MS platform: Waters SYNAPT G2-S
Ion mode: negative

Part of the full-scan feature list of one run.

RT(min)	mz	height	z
6.19	495.224	9.3e2	-
6.19	489.104	8.6e2	-
6.19	690.311	8.2e2	-
6.21	201.113	2.9e3	-
6.21	675.307	1.3e3	-
6.23	419.228	1.6e3	-
6.23	218.996	9.3e2	-
6.26	401.181	4.1e3	-
6.26	489.069	2.5e3	-
6.26	392.135	1.4e3	-
6.26	348.149	1.4e3	-
6.26	367.050	6.1e2	-
6.26	557.135	5.0e2	-
6.27	475.125	1.9e3	-
6.27	255.160	1.2e3	-
6.27	343.140	5.8e2	-
6.27	204.981	5.2e2	-
6.27	284.151	5.1e2	-
6.27	388.178	4.8e2	-
6.27	1189.567	4.5e2	-
6.27	283.155	4.3e2	-
6.27	229.144	4.3e2	-
6.27	445.208	3.1e2	-
6.29	371.132	2.5e3	-
6.29	399.166	1.3e3	-
6.29	417.211	5.8e2	-
6.29	392.993	4.7e2	-
6.31	351.018	3.1e3	1
6.31	337.131	2.5e3	-
6.31	371.207	1.3e3	-
6.31	271.155	1.3e3	-
6.31	423.128	1.2e3	-
6.31	385.186	1.1e3	-
6.31	411.166	1.0e3	-
6.31	341.124	6.1e2	-
6.31	427.162	5.3e2	-
6.31	293.138	2.6e2	-
6.32	212.129	3.1e3	-
6.32	473.073	2.3e3	-
6.32	375.203	2.0e3	-
6.32	196.097	1.5e3	-
6.32	406.135	1.1e3	-
6.32	413.181	7.1e2	-
6.32	327.145	2.6e2	-
6.34	282.135	3.6e3	-
6.34	200.129	3.4e3	-
6.34	285.077	3.4e3	-
6.34	329.160	2.1e3	-
6.34	334.167	1.6e3	-
6.34	1003.515	1.5e3	-
6.34	297.170	1.4e3	-
6.34	352.123	1.1e3	-
6.34	349.133	5.7e2	-
6.34	351.182	5.5e2	-
6.34	594.280	5.2e2	-
6.36	175.024	4.1e3	1
6.36	113.024	3.5e3	-
6.36	155.108	1.5e3	-
6.36	193.035	1.3e3	-
6.36	455.193	1.3e3	-
6.36	215.129	1.1e3	-
6.36	433.207	7.2e2	-
6.36	399.203	6.9e2	-
6.36	509.039	4.2e2	-
6.36	407.133	4.1e2	-
6.36	265.146	3.5e2	-
6.38	304.122	2.9e3	-
6.38	367.012	1.3e3	1
6.38	162.022	9.2e2	-
6.38	459.222	6.8e2	-
6.38	529.068	5.0e2	-
6.38	543.046	3.6e2	-
6.38	383.208	3.2e2	-
6.39	719.313	3.8e3	2
6.39	483.185	2.9e3	-
6.39	356.153	2.6e3	1
6.39	257.082	2.0e3	1
6.39	292.122	1.6e3	-
6.39	737.250	1.4e3	-
6.39	389.182	1.1e3	-
6.39	349.166	7.7e2	-
6.39	437.181	7.4e2	-
6.39	235.134	5.2e2	-
6.39	229.145	5.0e2	-
6.39	394.068	3.7e2	-
6.41	241.087	2.9e3	-
6.41	270.170	1.8e3	-
6.41	457.208	1.7e3	-
6.41	348.149	1.5e3	-
6.41	163.040	1.4e3	-
6.41	249.116	1.2e3	-
6.41	429.176	1.0e3	-
6.41	119.050	5.4e2	-
6.41	264.127	4.1e2	-
6.41	310.165	4.1e2	-
6.41	257.139	3.1e2	-
6.41	973.498	2.6e2	-
6.44	475.088	2.7e3	-
6.44	392.139	1.3e3	-
6.44	367.176	5.7e2	-
6.44	681.049	5.6e2	-
6.44	431.227	4.3e2	-
6.44	431.190	3.9e2	-
6.46	212.129	3.5e3	-
6.46	364.179	2.3e3	-
6.46	515.156	1.1e3	-
6.46	470.185	9.0e2	-
6.46	121.029	7.4e2	-
6.46	433.244	7.2e2	-
6.46	284.149	4.0e2	-
6.46	365.124	3.8e2	-
6.46	421.152	3.6e2	-
6.46	297.040	3.1e2	-
6.46	361.186	3.0e2	-
6.47	413.217	3.5e3	1
6.47	665.078	2.4e3	1
6.47	495.224	2.3e3	1
6.47	512.268	2.2e3	-
6.47	643.094	1.4e3	1
6.47	309.135	8.7e2	-
6.47	389.032	8.1e2	-
6.47	404.996	8.0e2	-
6.47	440.993	8.0e2	1
6.47	389.218	7.3e2	-
6.47	358.134	6.9e2	-
6.47	267.123	6.0e2	-
6.47	688.152	5.8e2	-
6.47	401.001	5.2e2	-
6.47	242.090	4.7e2	-
6.47	153.019	4.4e2	-
6.47	361.155	4.3e2	-
6.47	497.077	2.7e2	-
6.47	321.745	2.5e2	-
6.49	719.313	4.3e3	1
6.49	343.025	3.2e3	1
6.49	696.312	3.1e3	-
6.49	215.129	2.8e3	-
6.49	857.337	1.4e3	-
6.49	411.202	1.1e3	-
6.49	222.113	1.1e3	-
6.49	245.048	9.8e2	-
6.49	393.065	9.7e2	-
6.49	660.123	9.4e2	1
6.49	275.005	7.9e2	-
6.49	362.162	6.0e2	-
6.49	358.998	4.5e2	-
6.49	325.202	3.9e2	-
6.49	514.074	3.2e2	-
6.49	341.198	2.9e2	-
6.49	334.010	2.3e2	-
6.51	427.197	3.4e3	1
6.51	255.160	1.3e3	-
6.51	825.428	1.1e3	-
6.51	265.144	9.6e2	-
6.51	232.976	8.3e2	-
6.51	268.156	6.9e2	-
6.51	388.179	6.8e2	-
6.51	391.198	4.5e2	-
6.51	379.144	4.4e2	-
6.51	323.150	4.3e2	-
6.51	321.068	2.4e2	-
6.52	285.040	3.1e3	1
6.52	419.228	2.4e3	-
6.52	345.149	1.5e3	-
6.52	385.186	1.3e3	-
6.52	295.155	1.3e3	-
6.52	397.147	1.2e3	-
6.52	201.112	1.1e3	-
6.52	116.035	9.9e2	-
6.52	429.212	8.2e2	-
6.52	135.045	7.5e2	-
6.52	349.202	7.2e2	-
6.52	313.165	6.9e2	-
6.52	291.090	3.7e2	-
6.52	311.148	3.4e2	-
6.52	239.093	3.0e2	-
6.52	554.108	2.9e2	-
6.52	203.082	2.6e2	-
6.52	307.119	2.6e2	-
6.54	467.192	3.9e3	1
6.54	270.171	3.1e3	-
6.54	1001.496	1.7e3	-
6.54	955.491	1.6e3	-
6.54	299.056	1.4e3	-
6.54	181.123	4.9e2	-
6.54	242.140	4.3e2	-
6.54	276.128	3.8e2	-
6.54	281.175	3.0e2	-
6.54	274.112	2.9e2	-
6.54	179.055	2.8e2	-
6.56	201.022	6.7e2	-
6.56	359.165	4.9e2	-
6.56	373.186	4.7e2	-
6.56	386.164	4.7e2	-
6.56	297.115	4.5e2	-
6.56	445.209	3.9e2	-
6.56	241.050	3.3e2	-
6.56	393.190	3.2e2	-
6.56	239.091	2.9e2	-
6.56	237.150	2.7e2	-
